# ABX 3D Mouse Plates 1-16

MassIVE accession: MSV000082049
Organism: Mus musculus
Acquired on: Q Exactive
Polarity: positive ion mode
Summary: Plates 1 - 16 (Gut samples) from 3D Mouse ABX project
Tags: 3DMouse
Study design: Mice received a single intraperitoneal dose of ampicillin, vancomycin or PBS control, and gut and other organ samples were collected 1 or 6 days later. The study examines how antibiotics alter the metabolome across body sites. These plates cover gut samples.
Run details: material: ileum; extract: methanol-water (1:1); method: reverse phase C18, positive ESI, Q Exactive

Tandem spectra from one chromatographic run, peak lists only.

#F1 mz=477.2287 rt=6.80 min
(477.2296,95)
(459.2171,12)
(421.2036,11)
(341.2376,9)
(228.9789,55)
(210.9682,48)
(190.9631,29)
(172.9526,100)
(154.9419,56)
(136.9313,17)

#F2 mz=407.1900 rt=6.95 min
(407.1884,3)
(334.1547,11)
(333.1515,100)
(331.1359,15)
(329.1199,8)
(281.0997,6)
(255.0665,2)
(241.0506,4)
(90.9478,2)
(72.9377,2)

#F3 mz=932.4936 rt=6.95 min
(550.2238,12)
(333.1516,5)
(313.9716,5)
(283.9617,100)
(280.3009,4)
(245.9467,10)
(227.9360,73)
(226.9417,4)
(199.9418,4)
(86.0965,11)

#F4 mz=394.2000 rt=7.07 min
(372.1944,5)
(371.1889,100)
(354.1833,5)
(353.1777,71)
(351.1636,22)
(199.2400,7)
(144.8972,5)
(123.1172,5)
(107.0088,5)
(60.0771,4)

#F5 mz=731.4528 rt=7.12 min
(403.1934,9)
(368.2193,3)
(367.2163,28)
(329.2003,11)
(312.1921,8)
(311.1894,100)
(294.1828,2)
(293.1787,33)
(184.0733,11)
(86.0967,4)

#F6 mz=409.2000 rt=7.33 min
(409.2042,4)
(351.1619,3)
(336.1701,12)
(335.1670,100)
(334.1504,3)
(333.1512,25)
(331.1354,8)
(283.1149,4)
(255.0673,4)
(237.0575,4)

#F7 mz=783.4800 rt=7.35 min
(429.2091,11)
(394.2351,3)
(393.2315,44)
(338.2103,8)
(337.2051,96)
(320.1980,7)
(319.1947,100)
(184.0736,53)
(125.0003,5)
(86.0966,9)

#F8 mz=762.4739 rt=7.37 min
(378.1849,5)
(337.2737,8)
(336.1703,9)
(335.1669,100)
(334.1592,25)
(333.1481,6)
(256.0766,3)
(185.0767,3)
(184.0736,14)
(86.0965,3)

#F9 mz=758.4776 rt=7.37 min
(405.2052,4)
(404.2016,25)
(374.1909,5)
(332.1753,15)
(331.1724,100)
(330.1652,20)
(252.0805,5)
(204.0089,4)
(184.0734,12)
(86.0966,4)

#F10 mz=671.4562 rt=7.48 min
(393.2311,6)
(337.2053,31)
(335.1899,22)
(319.1945,26)
(318.1826,8)
(317.1789,100)

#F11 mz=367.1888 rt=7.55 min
(321.1574,66)
(303.1464,100)
(189.0059,65)
(177.0061,42)
(174.9902,67)
(173.0110,53)
(158.9954,29)
(131.0003,22)
(116.9845,21)
(116.9721,43)

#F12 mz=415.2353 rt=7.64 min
(415.2388,8)
(369.2316,7)
(332.2190,4)
(331.2159,44)
(314.2094,7)
(313.2048,100)
(295.1938,17)
(149.0122,4)
(131.0017,3)
(56.9653,4)

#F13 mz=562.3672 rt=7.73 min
(308.1420,100)
(306.1277,13)
(269.0824,17)
(252.0799,26)
(251.0730,29)
(238.0667,28)
(151.9772,12)
(90.9479,14)
(72.9375,12)
(55.9349,15)

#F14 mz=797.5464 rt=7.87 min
(784.8702,4)
(441.2552,20)
(395.2482,34)
(357.2308,4)
(340.2259,7)
(339.2208,100)
(321.2104,55)
(184.0731,12)
(119.9246,3)
(86.0966,4)

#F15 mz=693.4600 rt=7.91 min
(356.1974,11)
(338.1753,11)
(337.1678,100)
(335.1550,13)
(239.0584,10)
(225.0426,20)
(203.0212,14)
(189.0058,39)
(185.0107,11)
(174.9905,14)

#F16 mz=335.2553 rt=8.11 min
(335.2559,100)
(250.2533,7)
(184.0733,13)
(125.0000,1)
(109.1014,1)
(86.0965,2)
(57.0701,1)

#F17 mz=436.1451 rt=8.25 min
(413.1305,39)
(395.1209,51)
(349.1895,48)
(331.1777,100)
(313.1673,42)
(189.0058,44)
(174.9901,35)
(173.0106,33)
(169.0266,32)
(98.9844,32)

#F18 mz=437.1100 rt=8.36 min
(170.0296,12)
(169.0264,100)
(112.9999,84)
(101.1010,7)
(92.9705,7)
(63.0873,5)

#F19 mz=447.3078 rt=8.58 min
(447.3067,100)
(288.0821,7)
(183.0419,10)
(171.1093,6)
(66.8894,5)

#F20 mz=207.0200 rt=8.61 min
(184.0015,12)
(165.9911,7)
(165.1136,7)
(156.9909,4)
(148.0867,3)
(133.9747,34)
(124.0869,3)
(116.9721,6)
(115.9641,100)
(113.9639,4)

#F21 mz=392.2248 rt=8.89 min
(352.2009,7)
(351.1986,100)
(349.1837,20)
(333.1869,48)
(331.1719,30)
(184.0735,69)
(143.9749,9)
(125.9642,46)
(86.0967,10)
(68.9429,6)

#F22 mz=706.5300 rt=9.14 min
(186.0778,9)
(185.0772,19)
(184.0735,100)
(124.9997,4)
(86.0966,11)

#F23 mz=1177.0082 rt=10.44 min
(1033.6597,12)
(639.4934,27)
(560.5033,100)
(497.2486,8)
(358.7933,8)
(350.2904,7)
(281.1014,7)
(227.8497,7)

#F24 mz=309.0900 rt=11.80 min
(309.0892,9)
(269.0638,7)
(268.0619,100)
(229.0145,14)
(228.0203,8)
(227.0357,11)
(210.0088,4)
(138.9927,4)
(121.9666,4)
(90.9769,29)

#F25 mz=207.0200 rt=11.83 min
(184.0018,10)
(165.9912,6)
(165.1137,2)
(156.9910,3)
(133.9748,35)
(116.9719,5)
(115.9642,100)
(113.9638,5)
